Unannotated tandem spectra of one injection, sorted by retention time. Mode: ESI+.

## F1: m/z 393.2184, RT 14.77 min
393.2231:999 373.1973:179 363.1757:312 335.1793:283 330.8404:445 327.1535:222 307.1452:256 306.8559:188 279.1165:168 261.1073:198 236.9594:186 197.0177:245 123.0399:243 90.9750:438

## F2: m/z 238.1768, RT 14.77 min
171.1010:446 143.0871:129 137.0442:430 136.0362:684 119.9892:60 119.9576:586 89.0988:65 89.0589:999 83.0567:32 83.0091:701

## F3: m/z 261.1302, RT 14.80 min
261.1307:999 235.8329:27 235.7911:167 219.7635:51 219.1718:115 205.1169:51 188.8994:211 174.8434:74 134.0936:120 103.1298:22 103.0946:265 84.9584:101 80.9474:307 64.9749:27

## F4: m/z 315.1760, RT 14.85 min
315.1723:594 287.1776:359 271.1502:523 259.1169:156 227.8380:442 226.8813:285 178.1207:499 162.9728:524 132.0078:404 95.9928:427 90.9775:429 80.9480:999 70.0756:179 60.0841:883

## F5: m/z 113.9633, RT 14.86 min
97.1265:29 97.0646:999 72.9507:94 72.9355:452

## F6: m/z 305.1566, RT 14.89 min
305.1551:999 274.8833:100 267.7369:16 262.0540:14 208.9953:35 203.1385:146 193.0762:105 163.1452:130 160.9127:33 132.9871:37 123.0799:54 120.1519:33 90.9773:266 64.0164:167

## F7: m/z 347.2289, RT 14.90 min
347.2281:999 332.1771:118 320.8672:206 305.1060:96 291.1123:105 289.1295:72 265.8238:73 259.9269:63 258.0859:81 246.0834:74 202.1079:62 166.0821:101 135.0789:130 113.9638:215

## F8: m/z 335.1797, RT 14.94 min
335.1843:999 305.1695:308 266.1685:485 249.1470:770 221.1073:259 207.1213:473 189.0249:188 178.9715:402 164.9254:426 148.9612:223 145.0189:183 93.0679:240 80.9455:368 64.9769:490

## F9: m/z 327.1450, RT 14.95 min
311.2393:228 294.0956:175 276.7202:269 245.1772:114 196.8706:378 172.1425:121 172.1096:999 164.0751:197 128.1417:466 127.1054:143 123.0816:103 121.0646:400 89.0586:617 60.0793:362

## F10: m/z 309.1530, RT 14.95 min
271.0896:97 264.1516:197 232.7871:30 195.1126:239 153.0475:294 151.0571:999 149.0024:404 134.1012:253 121.0638:729 120.9596:480 111.0503:34 111.0041:607 84.0807:88 80.0226:590

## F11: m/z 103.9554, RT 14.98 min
62.9284:494 61.0243:38 61.0077:81 60.9851:999 60.0434:478

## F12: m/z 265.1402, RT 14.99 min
265.1400:293 245.1469:238 197.1699:174 188.9280:283 182.1520:999 179.1057:771 162.1466:225 149.0006:500 146.0604:693 139.9733:477 113.9635:722 85.9965:245 79.0527:743 64.9763:762

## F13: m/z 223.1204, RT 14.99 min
170.1299:34 170.0951:206 166.9981:110 139.0117:25 138.9613:539 138.8641:86 137.9623:999 130.0791:483 123.0102:57 109.1010:290 97.9414:112 69.0726:362

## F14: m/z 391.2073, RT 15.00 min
391.2026:689 375.2149:338 374.1933:759 333.2053:621 332.9703:361 331.1513:563 294.3029:454 252.8304:291 244.8657:554 218.1269:858 209.1192:503 195.0348:999 90.9767:545 80.9470:649

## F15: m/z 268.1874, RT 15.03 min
221.2510:163 189.0175:394 135.1187:424 129.0323:33 128.9836:659 128.8394:69 113.9316:199 81.0091:32 80.9867:132 80.9632:999 67.0965:69 67.0536:996

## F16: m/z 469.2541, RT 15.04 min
469.2569:999 453.1556:42 439.2224:49 402.9706:43 339.1441:45 330.2265:37 307.1448:49 293.1329:210 261.1087:116 237.1032:40 183.0607:144 103.0365:65 80.9457:139 64.9771:100

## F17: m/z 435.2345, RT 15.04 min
435.2405:430 385.2147:213 383.8989:376 374.1997:411 373.1957:999 360.2100:278 322.1973:308 309.0585:333 237.1474:506 149.0528:908 111.0783:787 89.0603:733 80.9463:417 70.0625:539

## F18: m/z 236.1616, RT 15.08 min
196.1108:599 179.0366:466 173.1467:50 173.0956:673 160.1164:769 155.8953:249 152.9602:659 145.9350:120 98.1337:84 88.0200:552 84.9583:503 82.9844:42 82.9440:999 69.0693:572

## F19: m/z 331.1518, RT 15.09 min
314.8752:127 292.9780:297 289.0375:483 244.8933:442 229.1398:170 181.8611:145 177.0859:187 171.1142:214 167.0312:238 136.9245:287 121.8926:176 99.0418:359 97.0918:999 72.0799:367

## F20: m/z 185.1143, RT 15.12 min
155.0838:145 130.1571:999 103.9327:300 100.9606:260 99.9669:701 98.9604:613 97.9911:306 96.9604:178 84.9571:114 81.0709:107 76.9510:330 74.9306:422 73.0637:318 71.0839:114

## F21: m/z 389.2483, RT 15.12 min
389.2498:999 373.1934:115 359.2170:101 359.1835:88 348.2221:46 334.0877:153 316.1938:115 291.1530:75 272.1296:50 250.0939:107 241.0723:43 228.1175:48 198.9369:54 80.9447:100

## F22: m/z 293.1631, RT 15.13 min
275.7457:81 275.3040:144 275.1563:325 251.9205:191 248.0520:304 235.0558:442 205.0831:840 204.0059:186 203.1396:404 185.9820:81 185.9240:999 163.9143:170 135.1164:410 90.9755:309

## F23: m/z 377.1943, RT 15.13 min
377.1927:999 335.1761:217 329.1657:220 317.7976:140 292.0692:388 281.0482:234 237.1070:544 198.0082:126 189.1233:556 183.0632:205 181.1180:151 179.1030:185 170.0789:476 118.0718:209

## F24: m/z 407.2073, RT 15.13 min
377.2210:424 366.2267:393 351.2128:602 341.0539:740 302.1099:589 293.1300:498 292.1530:460 270.8992:485 227.0845:999 205.0451:740 178.0060:807 168.1378:527 135.0018:502 90.9769:470

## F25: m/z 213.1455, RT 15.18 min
213.1471:568 198.1841:310 184.9445:122 164.2039:78 154.9710:111 143.8823:522 112.9916:545 95.0933:42 95.0835:199 85.0694:123 85.0212:23 84.9933:83 84.9600:999 60.0805:603

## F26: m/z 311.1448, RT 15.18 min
311.1491:906 279.1181:378 276.9058:238 270.9064:187 239.9281:343 196.0149:240 193.8330:385 186.9119:460 181.0815:416 171.9999:253 150.1028:688 117.0281:188 112.9849:241 85.9450:999

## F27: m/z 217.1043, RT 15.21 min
217.1021:225 136.9205:573 125.1545:509 80.9960:55 80.9477:999 62.9813:580

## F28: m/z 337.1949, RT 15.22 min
337.1958:999 280.0879:74 277.1772:97 240.0966:142 211.0875:61 203.1031:92 188.1232:67 172.8589:201 152.0692:65 131.0845:149 106.0384:106 105.9495:126 99.0783:188 80.9483:102

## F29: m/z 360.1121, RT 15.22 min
360.1103:999 332.3792:14 331.1049:108 303.2245:10 303.1528:90 252.2012:46 244.1440:28 221.0756:31 200.7764:23 195.0805:131 189.8407:8 172.0757:46 91.0201:7 90.9778:210

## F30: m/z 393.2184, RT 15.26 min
393.2237:999 377.2324:259 376.2196:253 361.1927:294 360.1819:163 335.2125:146 334.1646:235 328.8707:275 305.1691:218 293.1674:179 291.1559:160 223.0975:220 202.1038:270 107.9673:225

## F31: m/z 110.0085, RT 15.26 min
98.9568:127 78.9949:516 70.0342:40 69.9938:810 67.0762:85 67.0524:999

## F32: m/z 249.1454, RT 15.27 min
157.1001:531 131.1680:46 129.0567:83 119.0916:38 119.0454:704 115.0273:165 115.0061:924 109.0659:156 105.0328:416 95.1192:59 95.0843:999 91.8886:350 71.0484:826

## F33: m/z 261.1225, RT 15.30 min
234.9880:562 231.0357:248 214.2125:955 212.1142:321 200.1956:130 175.8527:135 174.0759:515 160.0913:676 156.8872:536 119.0471:999 117.0943:194 117.0742:817 96.9607:528 79.0388:475

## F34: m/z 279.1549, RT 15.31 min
279.1588:503 256.9848:102 221.1706:44 221.1135:999 187.7846:66 167.0704:154 150.0252:244 147.9607:490 135.0393:389 113.9654:228 101.0575:425 100.9907:469 96.0802:107 95.0466:260

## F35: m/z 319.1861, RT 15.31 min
289.1374:284 263.8640:312 261.1418:324 260.1732:554 249.1437:210 241.8715:94 238.8730:386 217.0637:70 203.0428:149 186.9088:221 87.0402:478 84.9612:527 82.0636:999 63.0440:951

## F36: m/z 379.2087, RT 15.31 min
379.2098:999 367.0595:373 349.1372:296 278.2052:308 278.0897:290 266.1691:279 239.0889:284 226.8702:297 167.1410:623 149.1301:568 143.1046:378 101.0585:339 87.0427:411 71.0475:619

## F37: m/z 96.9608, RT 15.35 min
81.0179:49 80.9734:999 62.9624:858

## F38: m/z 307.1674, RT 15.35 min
291.1521:245 276.2334:544 265.1873:439 262.2041:177 262.1723:749 261.1447:568 218.1185:498 177.0918:709 161.0936:168 146.8595:469 127.0097:304 96.9377:999 95.0501:419 81.0258:739

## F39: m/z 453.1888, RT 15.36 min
453.1882:999 391.1671:160 341.8739:126 324.8478:128 312.8796:124 308.2047:136 307.1507:185 275.1587:173 256.1517:128 254.9150:165 228.8730:144 222.0488:126 90.9765:178 89.0584:236

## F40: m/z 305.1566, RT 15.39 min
305.1576:999 300.3055:31 289.1614:31 289.1312:20 276.1233:69 275.1230:45 265.1629:77 223.9189:12 223.8981:31 208.8768:40 185.0771:21 170.9602:41 117.0788:11 90.9755:100

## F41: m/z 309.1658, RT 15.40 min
309.1680:860 292.8813:271 279.1289:274 236.8679:501 236.1296:887 211.0896:261 203.0707:512 189.0181:999 188.9589:240 165.0938:139 137.0576:202 135.1152:595 106.9486:729 74.9302:164

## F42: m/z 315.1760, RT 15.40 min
315.1730:546 279.1187:175 275.1145:209 263.1679:205 256.1517:593 253.7439:91 229.1775:40 229.1084:999 185.0689:542 184.8834:149 112.1308:51 96.9886:678 91.0064:57 90.9743:896

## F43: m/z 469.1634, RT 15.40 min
457.3730:299 434.7278:266 365.0572:270 339.1547:558 332.8253:444 288.1637:462 281.1346:659 241.0630:569 223.0930:803 221.1353:999 101.0700:581 96.0162:550 90.9764:545 80.0227:490

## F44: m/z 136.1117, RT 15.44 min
136.1099:999 121.0874:470 66.8885:92 63.0694:148 61.9812:184

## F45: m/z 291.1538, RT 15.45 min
291.1536:781 275.2182:540 272.1612:265 260.9974:473 237.2763:92 237.2283:992 207.0230:163 199.0707:172 199.0394:999 169.2030:109 160.1342:395 130.9220:420 130.8878:648 123.0407:586

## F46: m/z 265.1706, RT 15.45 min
215.9477:56 215.8906:906 207.8017:95 198.0839:107 161.1659:99 161.1337:681 149.0553:999 137.0549:342 135.0561:281 135.0414:661 121.1391:119 79.0549:490

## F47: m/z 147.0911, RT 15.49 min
147.0898:999 145.0996:81 145.0740:163 131.0610:182 121.0997:222 121.0841:333 121.0265:108 105.9535:401 100.0332:96 87.0416:162 79.0544:108 72.9851:63 66.0310:140 64.9264:573

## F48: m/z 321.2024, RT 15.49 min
321.2002:766 305.1662:94 277.0676:33 275.3213:114 264.2417:61 263.1942:39 263.1221:999 261.8053:47 202.9129:380 167.1342:111 150.0772:77 137.0637:298 123.1157:232 111.9100:139

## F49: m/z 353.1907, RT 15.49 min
353.1877:749 335.2297:719 323.1770:275 321.1990:843 311.8517:346 288.9190:610 279.1534:675 233.0815:629 210.8566:501 200.2027:521 179.0668:646 123.0387:823 90.9746:906 82.9440:999

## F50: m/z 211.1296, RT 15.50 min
174.0093:26 154.9704:39 140.9987:190 139.0778:31 137.0603:38 137.0270:62 112.9906:32 84.9591:69 80.9464:33 79.9966:58 78.0407:71 77.0897:21 77.0747:31 77.0385:999

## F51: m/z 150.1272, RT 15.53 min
150.1286:999 146.9570:18 146.9262:172 136.9398:25 135.1469:15 135.1049:293 135.0103:33 96.9344:432 95.1039:32 95.0838:142 94.8876:90 69.0052:28 68.9824:302 66.0190:370

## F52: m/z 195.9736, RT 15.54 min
195.9735:565 181.0614:267 167.0792:25 147.1859:179 132.0106:999 124.9622:727 124.0756:469 121.9385:397 120.1111:193 119.9853:35 119.9426:905 103.1333:109 101.9291:331 85.9644:175

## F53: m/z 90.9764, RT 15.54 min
83.9362:999

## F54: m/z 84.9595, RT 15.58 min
84.9579:999 61.6385:144

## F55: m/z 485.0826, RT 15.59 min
440.7967:544 418.9964:635 402.0212:379 380.1426:354 360.2540:305 353.0793:506 324.8184:485 317.0098:575 204.9048:999 175.0699:419 153.0491:431 90.9765:607 82.9436:422 71.0851:441

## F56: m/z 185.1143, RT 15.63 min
162.1269:48 130.1562:999 119.9402:131 102.9937:144 101.0256:21 99.9687:220 98.9608:336 93.0660:110 84.9588:299 84.9447:133 75.0992:171 74.0958:289

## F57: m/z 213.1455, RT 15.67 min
158.9264:26 157.0250:21 140.9994:203 140.9149:21 130.9457:23 119.0584:27 84.9604:25 78.0415:51 77.0750:26 77.0381:999 72.0804:20 60.0789:21

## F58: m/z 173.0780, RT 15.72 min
173.0771:132 160.0975:115 157.0920:102 154.9912:296 146.0844:999 118.0631:299 112.9888:197 104.9801:85 100.9311:186 96.9606:198 91.0600:59 90.9033:197 86.0199:292 74.0579:256

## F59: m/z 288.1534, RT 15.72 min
288.1517:999 271.3353:85 242.9857:70 238.0475:639 228.2304:164 218.8603:204 210.1187:150 203.2159:89 185.0242:145 177.9047:446 109.0929:396 107.0617:341 90.9758:837 80.9491:309

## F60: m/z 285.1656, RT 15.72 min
285.1626:999 226.9020:539 218.9107:462 197.1147:382 177.0511:307 175.9828:357 174.9873:156 153.0458:893 147.1139:263 136.0349:534 123.0395:494 91.0547:709 90.9768:411 80.9466:177

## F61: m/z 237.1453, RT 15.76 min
237.1431:870 195.9697:999 155.1356:76 119.9398:408 89.0592:831

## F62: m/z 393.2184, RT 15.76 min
393.2134:999 375.2293:291 363.2102:249 361.1939:224 333.7814:138 305.1329:146 294.1703:263 288.9865:210 264.9356:271 232.1712:219 155.0693:111 142.9472:117 95.0837:257 94.0396:137

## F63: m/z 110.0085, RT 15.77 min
95.0700:279 71.0282:85 71.0020:60 70.9799:999 70.0652:887

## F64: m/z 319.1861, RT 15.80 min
319.1884:680 301.1724:881 289.1729:924 276.1534:415 265.8678:250 262.1463:508 151.0516:524 144.9112:367 136.0508:883 125.0910:345 123.0429:865 118.0840:999 107.0850:325 105.0081:789

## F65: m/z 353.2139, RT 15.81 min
335.2177:380 323.2000:460 322.2080:511 321.2034:999 321.1584:306 279.1573:470 236.1467:547 223.1653:458 217.9677:482 145.1227:625 90.9764:643 82.9436:433 80.9473:388 80.0228:496

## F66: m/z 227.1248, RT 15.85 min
227.1231:139 193.1187:22 193.0475:416 163.0985:64 163.0729:401 140.1743:49 140.1447:478 119.0480:349 108.0458:300 91.0169:23 91.0031:79 90.9756:999 71.0927:87 71.0684:661

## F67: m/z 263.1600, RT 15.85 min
263.1577:314 203.2216:27 203.1441:983 202.8561:130 202.1432:520 160.8112:24 108.1107:20 108.0795:532 98.9745:121 89.0949:24 89.0593:417 78.0926:85 78.0559:999 60.0068:91

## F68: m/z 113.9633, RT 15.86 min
75.3977:208 74.9999:999 74.9343:228 72.9360:687 61.5989:330

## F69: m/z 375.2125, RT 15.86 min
375.2084:697 373.0700:414 359.2174:426 357.1969:520 357.1633:588 345.2000:617 309.8388:448 261.9609:653 248.1355:454 204.8830:565 117.0279:551 91.9779:493 82.9446:597 80.9479:999

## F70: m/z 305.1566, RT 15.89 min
305.1572:999 279.6890:6 276.0261:38 259.1673:111 233.1804:13 233.1517:20 233.1112:155 227.9716:8 227.9112:118 221.1263:115 177.0899:69 159.1260:31 84.0712:17 84.0436:158

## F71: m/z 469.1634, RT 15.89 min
469.1599:999 437.2458:883 436.2183:506 411.0328:529 353.2216:472 341.0845:906 339.1509:715 324.8770:613 311.8827:472 311.0801:898 305.1694:558 197.1101:914 150.0681:648 138.0643:577

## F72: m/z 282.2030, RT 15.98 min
251.2467:22 251.1803:693 251.1272:46 251.0505:26 250.1772:999 240.2519:125 212.1145:25 176.8958:50 166.8600:127 125.0941:147 113.8455:36 91.1259:31 81.0677:191

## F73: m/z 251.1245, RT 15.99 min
224.1393:351 207.1350:999 173.1301:200 162.9030:283 138.0545:673 131.0836:437 125.0947:344 125.0544:321 117.0678:244 115.0739:574 111.0044:367 110.1002:590 109.0990:570 103.0240:492

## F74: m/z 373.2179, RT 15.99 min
373.2181:999 313.1963:204 312.1893:99 307.1491:235 290.9136:99 284.8636:69 278.9189:126 253.1018:171 227.0863:144 219.0985:124 218.8672:130 205.9261:133 124.9771:50 109.0995:251

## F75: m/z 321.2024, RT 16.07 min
321.2039:350 292.2096:350 291.1549:492 257.1401:683 245.9267:999 235.0893:895 234.0760:593 219.1356:405 206.0856:531 155.0684:979 140.9146:755 133.0990:968 83.0599:674 80.9449:649

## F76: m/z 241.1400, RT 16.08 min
185.9016:43 155.1425:999 140.9563:245 111.8878:186 108.9604:424 107.1001:29 107.0690:529 82.9780:283

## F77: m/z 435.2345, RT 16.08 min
435.2304:999 406.2286:129 391.1958:231 347.1816:281 338.7963:128 284.8007:170 254.8961:167 250.1768:219 249.1448:269 243.8561:193 177.0877:144 165.0860:161 96.9194:168 84.0093:163

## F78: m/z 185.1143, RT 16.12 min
130.1590:999 128.1398:528 124.9608:265 117.1162:113 107.1116:59 107.0844:377 100.9648:422 99.9687:572 98.9617:430 94.9654:95 86.0952:745 85.0769:67 84.9584:216 75.0990:520

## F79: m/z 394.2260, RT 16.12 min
394.2249:999 365.1866:98 363.2142:166 350.1755:245 304.8787:244 302.8410:105 263.1215:303 250.1769:71 236.8308:133 219.0935:112 198.9422:151 152.0354:98 142.9400:69 136.9195:125

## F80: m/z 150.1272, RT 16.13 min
135.0614:872 97.0252:527 91.9376:60 91.9001:771 84.9388:999 70.9784:539 69.8951:60 68.9802:893 67.0512:264 64.9678:53 64.9347:861

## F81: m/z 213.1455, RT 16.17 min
173.0954:343 170.1151:93 170.0820:786 142.1557:67 140.9131:283 128.0031:86 124.9141:640 115.9631:397 93.0692:690 85.0100:44 84.9574:999 73.0330:39

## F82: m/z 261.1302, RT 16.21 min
261.1302:999 200.9966:14 200.1075:115 171.1907:60 151.9202:124 130.9576:12 130.9424:22 130.9117:193 113.1425:10 113.0958:102 81.0687:82 81.0443:81 71.8980:47 64.9751:47

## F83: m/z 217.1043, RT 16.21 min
177.0008:67 176.9592:999 170.8228:32 136.9281:518 115.0051:610 113.0866:78 113.0588:522 101.0010:203 90.9734:578 87.9888:122 87.9674:822 82.9424:266 80.9866:39 80.9580:668

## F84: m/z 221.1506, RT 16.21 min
174.9669:93 168.1979:53 168.1447:675 137.9652:999 123.0543:445 93.9543:207 69.0695:951

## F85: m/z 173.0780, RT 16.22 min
167.9746:73 146.1392:28 146.1197:55 146.0828:999 101.9367:224 97.9902:23 97.9565:377 96.9617:459 85.9832:46 85.9434:556

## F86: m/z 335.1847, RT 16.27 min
335.1798:986 329.0613:119 306.3648:163 306.1284:314 306.0538:181 303.1631:782 283.0838:999 261.0696:397 258.9188:243 247.1665:662 219.0985:505 217.1214:242 197.1133:239 169.1237:805

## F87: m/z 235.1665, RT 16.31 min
201.1925:71 201.1620:339 198.9779:278 111.0437:288 97.0113:999

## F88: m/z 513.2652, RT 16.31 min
513.2656:999 468.0383:56 454.8165:36 441.2091:41 398.8463:36 373.1836:44 327.1074:63 309.1041:31 279.1920:32 270.9700:56 232.7460:34 222.1220:33 207.0727:79 89.0576:103

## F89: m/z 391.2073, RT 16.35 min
391.2057:999 376.2065:242 359.2119:395 350.1306:228 320.1595:616 267.9258:283 267.1582:655 264.9558:406 261.1429:367 223.0978:533 218.0770:220 131.0328:799 107.9737:365 97.0241:378

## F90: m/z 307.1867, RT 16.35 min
307.1911:893 289.7942:107 281.3401:117 276.2177:107 207.0266:176 189.0220:999 178.9422:499 139.0739:592 132.0786:205 90.9737:298 89.0588:110 84.9588:325 82.9436:403 71.0844:177

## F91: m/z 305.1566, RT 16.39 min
305.1578:999 287.1432:60 276.1573:83 241.1000:66 239.1574:18 239.1273:90 233.0057:27 228.1803:54 207.0677:27 189.0172:63 183.0659:100 162.0215:75 136.1134:27 110.1055:171

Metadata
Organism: Homo sapiens
Mass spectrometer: 6540 Q-TOF LC/MS
Study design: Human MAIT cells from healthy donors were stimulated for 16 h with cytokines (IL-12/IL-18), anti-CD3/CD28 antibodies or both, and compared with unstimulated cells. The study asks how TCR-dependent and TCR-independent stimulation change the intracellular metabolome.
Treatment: IL-12/IL-18 plus anti-CD3/CD28
Time: 16 h
Material: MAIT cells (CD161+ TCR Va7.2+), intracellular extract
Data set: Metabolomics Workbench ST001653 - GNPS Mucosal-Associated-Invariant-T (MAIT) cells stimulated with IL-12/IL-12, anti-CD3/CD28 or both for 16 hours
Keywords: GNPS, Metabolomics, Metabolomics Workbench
